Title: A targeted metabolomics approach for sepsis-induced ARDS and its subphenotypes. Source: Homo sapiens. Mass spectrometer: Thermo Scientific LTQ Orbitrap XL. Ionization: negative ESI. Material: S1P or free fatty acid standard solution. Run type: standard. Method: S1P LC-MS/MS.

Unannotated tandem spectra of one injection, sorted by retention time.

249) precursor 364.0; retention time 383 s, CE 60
77.2:6 77.2:6 79.0:13 92.9:7 93.4:8 93.5:5 101.4:4 101.4:5 103.0:5 105.7:4 105.7:8 115.3:5 115.3:4 115.4:10 115.4:7 146.0:9 146.0:6 159.0:15 164.9:7 307.1:100 349.2:61 364.2:41

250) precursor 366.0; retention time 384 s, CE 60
77.2:5 77.2:5 79.0:29 92.9:8 93.4:5 93.4:6 93.4:5 94.9:5 101.4:5 103.0:9 105.7:7 105.7:6 115.3:7 115.4:7 115.4:6 146.0:7 146.0:6 307.1:100 308.1:11 309.1:6 349.2:60 350.2:5 364.2:37 366.2:34

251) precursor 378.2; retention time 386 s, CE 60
77.2:2 77.2:2 77.2:2 79.0:43 93.4:2 93.4:2 93.4:2 100.0:2 101.4:2 101.4:2 105.0:3 105.7:3 105.7:2 115.3:2 115.3:3 115.3:3 115.4:2 115.4:2 146.0:3 169.0:4 175.0:17 311.2:3 373.7:2 378.2:100

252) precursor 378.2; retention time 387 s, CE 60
66.0:2 77.2:2 77.2:2 77.2:2 79.0:46 93.4:2 93.4:2 105.7:4 105.7:2 115.3:3 115.3:4 115.4:3 146.0:2 146.0:3 146.0:2 175.0:25 245.0:3 311.2:5 373.7:2 378.2:100

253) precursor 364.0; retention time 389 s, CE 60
66.0:5 77.2:6 77.2:5 79.0:14 92.9:7 93.4:8 93.4:7 100.0:5 101.4:5 103.0:7 105.7:5 105.7:10 105.7:6 115.3:6 115.3:10 115.4:8 146.0:5 146.0:10 146.0:6 159.0:19 160.8:5 164.9:7 190.7:5 228.9:5 307.1:100 349.2:65 364.2:43

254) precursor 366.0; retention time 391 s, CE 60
77.2:8 77.2:7 79.0:22 92.9:8 93.4:6 93.4:7 93.4:7 94.9:5 101.4:7 101.4:6 103.0:7 105.7:9 115.3:7 115.3:10 115.4:8 146.0:5 146.0:10 297.2:5 307.1:100 308.1:8 308.1:7 309.1:7 349.2:57 350.2:5 350.2:5 351.2:5 364.2:39 366.2:37

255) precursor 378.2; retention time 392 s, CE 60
66.0:2 77.2:3 77.2:3 79.0:41 93.4:3 93.4:3 101.4:2 101.4:2 105.0:3 105.7:4 105.7:2 105.7:2 115.3:2 115.3:4 115.4:2 115.4:3 146.0:4 146.0:2 146.0:2 169.0:4 175.0:20 311.2:4 378.2:100

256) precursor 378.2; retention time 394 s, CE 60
66.0:2 77.2:3 77.2:4 77.2:4 79.0:47 93.4:3 93.4:4 93.4:3 101.4:3 101.4:2 101.4:3 105.7:2 105.7:5 115.3:4 115.4:5 115.4:4 146.0:5 146.0:2 175.0:29 190.7:2 245.0:3 311.2:5 373.7:3 378.2:100

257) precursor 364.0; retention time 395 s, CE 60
66.0:5 77.2:4 77.2:5 79.0:14 92.9:8 93.4:5 93.4:5 100.0:4 101.4:5 101.4:4 103.0:6 105.7:5 105.7:9 115.3:6 115.3:6 115.3:7 115.4:5 115.4:6 115.4:5 146.0:5 146.0:8 146.0:5 159.0:19 164.9:6 190.7:4 307.1:100 349.2:59 364.2:44

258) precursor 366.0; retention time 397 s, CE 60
77.2:6 77.2:5 79.0:24 92.9:9 93.4:6 93.4:8 93.4:6 101.4:6 101.4:5 103.0:9 105.7:9 115.3:7 115.4:11 115.4:7 146.0:6 146.0:10 146.0:6 297.2:5 307.1:100 308.1:8 309.1:6 349.2:56 350.2:6 364.2:39 366.2:36

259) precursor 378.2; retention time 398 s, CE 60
77.2:2 77.2:3 77.2:3 79.0:41 93.4:2 93.4:3 93.4:2 93.4:2 101.4:3 105.0:3 105.7:3 115.3:2 115.3:4 115.4:3 115.4:3 115.4:2 146.0:3 146.0:3 169.0:4 175.0:24 311.2:4 373.7:2 378.2:100

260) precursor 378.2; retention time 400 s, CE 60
77.2:3 77.2:3 77.2:3 79.0:50 86.4:2 93.4:3 93.4:4 93.4:3 101.4:3 105.7:5 115.3:3 115.3:5 115.4:4 145.9:3 146.0:5 146.0:3 175.0:35 245.0:4 311.2:4 373.7:3 378.2:100
